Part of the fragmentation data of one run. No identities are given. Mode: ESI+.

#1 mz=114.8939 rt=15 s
m/z | I(rel) %
--- | ---
69.0698 | 27
72.0808 | 100
74.0963 | 67
79.0541 | 60
96.0807 | 36
97.0650 | 34

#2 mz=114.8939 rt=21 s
m/z | I(rel) %
--- | ---
72.0806 | 82
74.0963 | 68
79.0541 | 100
96.0806 | 81
97.0646 | 43

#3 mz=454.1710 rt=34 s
m/z | I(rel) %
--- | ---
50.9558 | 3
51.0591 | 3
112.8957 | 16
114.8927 | 11
177.0590 | 3
246.7838 | 4
304.2802 | 3
364.9989 | 4
399.9372 | 3
454.1699 | 100

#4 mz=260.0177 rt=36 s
m/z | I(rel) %
--- | ---
51.0012 | 4
54.9962 | 3
83.9309 | 4
96.9595 | 3
99.0887 | 5
119.1625 | 4
120.9335 | 4
130.0648 | 6
146.0596 | 4
184.2303 | 4
192.0876 | 12
260.0168 | 100

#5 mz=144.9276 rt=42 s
m/z | I(rel) %
--- | ---
62.9289 | 20
100.9495 | 5
103.9556 | 6
121.9661 | 100

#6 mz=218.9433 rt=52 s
m/z | I(rel) %
--- | ---
79.9510 | 6
104.1009 | 5
136.9400 | 100
160.0615 | 56

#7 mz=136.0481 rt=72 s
m/z | I(rel) %
--- | ---
54.3650 | 23
59.5084 | 23
69.5463 | 21
75.1759 | 25
87.3972 | 25
90.5085 | 23
92.7650 | 25
103.4677 | 24
116.5139 | 28
119.0350 | 100
136.0478 | 95

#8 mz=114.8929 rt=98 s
m/z | I(rel) %
--- | ---
69.0698 | 48
72.0806 | 99
74.0961 | 25
79.0539 | 100
96.0806 | 68

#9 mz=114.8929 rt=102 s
m/z | I(rel) %
--- | ---
69.0699 | 67
72.0807 | 58
74.0963 | 63
79.0541 | 100
96.0806 | 87

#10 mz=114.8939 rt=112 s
m/z | I(rel) %
--- | ---
60.0089 | 28
69.0699 | 39
72.0806 | 97
74.0964 | 73
79.0540 | 100
91.0569 | 31
96.0805 | 90

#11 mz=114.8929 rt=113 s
m/z | I(rel) %
--- | ---
69.0698 | 45
72.0806 | 81
78.9756 | 27
79.0540 | 100
96.0806 | 53
97.0646 | 27

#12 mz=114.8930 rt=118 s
m/z | I(rel) %
--- | ---
69.0698 | 46
72.0808 | 77
74.0965 | 39
79.0541 | 100
91.0574 | 32
95.0489 | 35
96.0807 | 50

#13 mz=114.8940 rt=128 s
m/z | I(rel) %
--- | ---
69.0698 | 46
72.0806 | 70
79.0541 | 100
96.0805 | 51

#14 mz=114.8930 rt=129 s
m/z | I(rel) %
--- | ---
69.0697 | 68
71.0292 | 42
72.0807 | 64
74.0963 | 66
79.0540 | 100
81.9019 | 31
96.0805 | 80
96.8994 | 41
114.8924 | 36

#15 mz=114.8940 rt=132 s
m/z | I(rel) %
--- | ---
54.9863 | 27
69.0699 | 38
70.0650 | 52
71.0384 | 28
72.0806 | 100
74.0963 | 34
79.0540 | 80
96.0806 | 71

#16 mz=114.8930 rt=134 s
m/z | I(rel) %
--- | ---
69.0698 | 49
70.0650 | 28
72.0807 | 40
74.0964 | 63
79.0541 | 100
96.0806 | 58
99.0539 | 30

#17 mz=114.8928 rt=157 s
m/z | I(rel) %
--- | ---
69.0698 | 57
72.0806 | 42
74.0962 | 33
79.0540 | 100
96.0806 | 75
97.0645 | 47

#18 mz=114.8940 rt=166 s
m/z | I(rel) %
--- | ---
72.0807 | 67
74.0963 | 39
79.0540 | 100
96.0806 | 81

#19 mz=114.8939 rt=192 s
m/z | I(rel) %
--- | ---
69.0698 | 58
71.0288 | 33
72.0807 | 67
79.0541 | 100
96.0806 | 87
114.8932 | 38

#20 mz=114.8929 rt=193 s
m/z | I(rel) %
--- | ---
50.0549 | 33
72.0807 | 62
74.0601 | 34
74.0963 | 36
79.0541 | 100
96.0740 | 34
96.0808 | 64

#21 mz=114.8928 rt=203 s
m/z | I(rel) %
--- | ---
69.0700 | 27
72.0806 | 55
75.0852 | 26
79.0540 | 100
96.0806 | 64
97.0645 | 36

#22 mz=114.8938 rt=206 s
m/z | I(rel) %
--- | ---
69.0697 | 53
72.0806 | 53
79.0540 | 100
90.0317 | 28
96.0806 | 88
97.0645 | 27
101.9606 | 30
107.9910 | 34

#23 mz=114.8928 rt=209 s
m/z | I(rel) %
--- | ---
67.0541 | 38
70.0651 | 36
72.0806 | 100
79.0540 | 96
96.0806 | 82
112.9739 | 33

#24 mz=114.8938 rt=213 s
m/z | I(rel) %
--- | ---
52.9868 | 30
61.0580 | 27
72.0807 | 65
79.0540 | 100
96.0806 | 67
111.9660 | 30
114.8926 | 56

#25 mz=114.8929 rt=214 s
m/z | I(rel) %
--- | ---
72.0806 | 86
79.0540 | 95
96.0807 | 100

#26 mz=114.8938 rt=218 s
m/z | I(rel) %
--- | ---
69.0697 | 59
70.0541 | 34
72.0806 | 91
74.0598 | 36
74.0962 | 69
79.0540 | 100
93.1028 | 32
96.0806 | 75
102.0241 | 30
114.8937 | 30

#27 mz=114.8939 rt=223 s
m/z | I(rel) %
--- | ---
62.0404 | 25
69.0697 | 45
72.0805 | 100
79.0541 | 92
96.0806 | 92

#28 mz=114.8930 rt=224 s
m/z | I(rel) %
--- | ---
51.0666 | 33
72.0806 | 75
74.0598 | 35
79.0541 | 100
96.0806 | 98
97.0644 | 39
109.1215 | 30

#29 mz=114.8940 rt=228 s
m/z | I(rel) %
--- | ---
63.9590 | 27
68.0638 | 28
72.0806 | 78
74.0601 | 32
79.0540 | 100
96.0808 | 57
97.0645 | 50
109.1171 | 30
114.8924 | 28

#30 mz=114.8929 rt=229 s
m/z | I(rel) %
--- | ---
68.0495 | 29
69.0698 | 33
69.1035 | 27
70.0185 | 27
72.0806 | 86
74.0965 | 33
79.0541 | 100
81.9270 | 30
96.0807 | 84
112.0285 | 31

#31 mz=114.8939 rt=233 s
m/z | I(rel) %
--- | ---
57.0265 | 33
72.0806 | 94
74.0964 | 39
79.0540 | 100
88.9824 | 30
96.0806 | 97
101.9150 | 31

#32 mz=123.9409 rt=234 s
m/z | I(rel) %
--- | ---
67.0086 | 30
83.0602 | 100
95.0490 | 36
96.0446 | 37
114.8823 | 31

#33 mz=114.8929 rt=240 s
m/z | I(rel) %
--- | ---
72.0807 | 77
79.0542 | 84
80.8673 | 31
96.0807 | 100
97.0647 | 31
103.9404 | 32

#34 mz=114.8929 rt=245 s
m/z | I(rel) %
--- | ---
69.0698 | 46
72.0806 | 89
79.0540 | 100
96.0806 | 68
97.0648 | 36

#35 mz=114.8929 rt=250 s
m/z | I(rel) %
--- | ---
52.0377 | 29
69.0698 | 40
72.0806 | 73
74.0962 | 39
79.0541 | 100
83.9670 | 29
96.0807 | 72

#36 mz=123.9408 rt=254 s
m/z | I(rel) %
--- | ---
72.0807 | 33
77.0384 | 48
80.0493 | 32
80.8770 | 28
82.0524 | 26
83.0602 | 100
95.0491 | 73
96.0442 | 45
105.0446 | 32
107.0605 | 29

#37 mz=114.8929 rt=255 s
m/z | I(rel) %
--- | ---
69.0697 | 38
72.0806 | 92
79.0541 | 100
96.0807 | 84
97.0840 | 28

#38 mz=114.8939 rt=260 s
m/z | I(rel) %
--- | ---
51.0507 | 25
69.0697 | 38
71.0596 | 28
72.0807 | 55
79.0541 | 82
96.0806 | 100
98.0373 | 30

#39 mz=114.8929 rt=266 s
m/z | I(rel) %
--- | ---
69.0698 | 36
72.0807 | 60
79.0540 | 89
96.0806 | 100
108.9538 | 31

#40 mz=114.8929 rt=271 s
m/z | I(rel) %
--- | ---
55.9226 | 30
69.0698 | 32
72.0806 | 98
79.0540 | 91
80.0576 | 37
96.0806 | 100
97.0648 | 37

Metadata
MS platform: Thermo Fusion
Sample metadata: run type: standard; material: metabolite standards; method: positive ion mode
Title: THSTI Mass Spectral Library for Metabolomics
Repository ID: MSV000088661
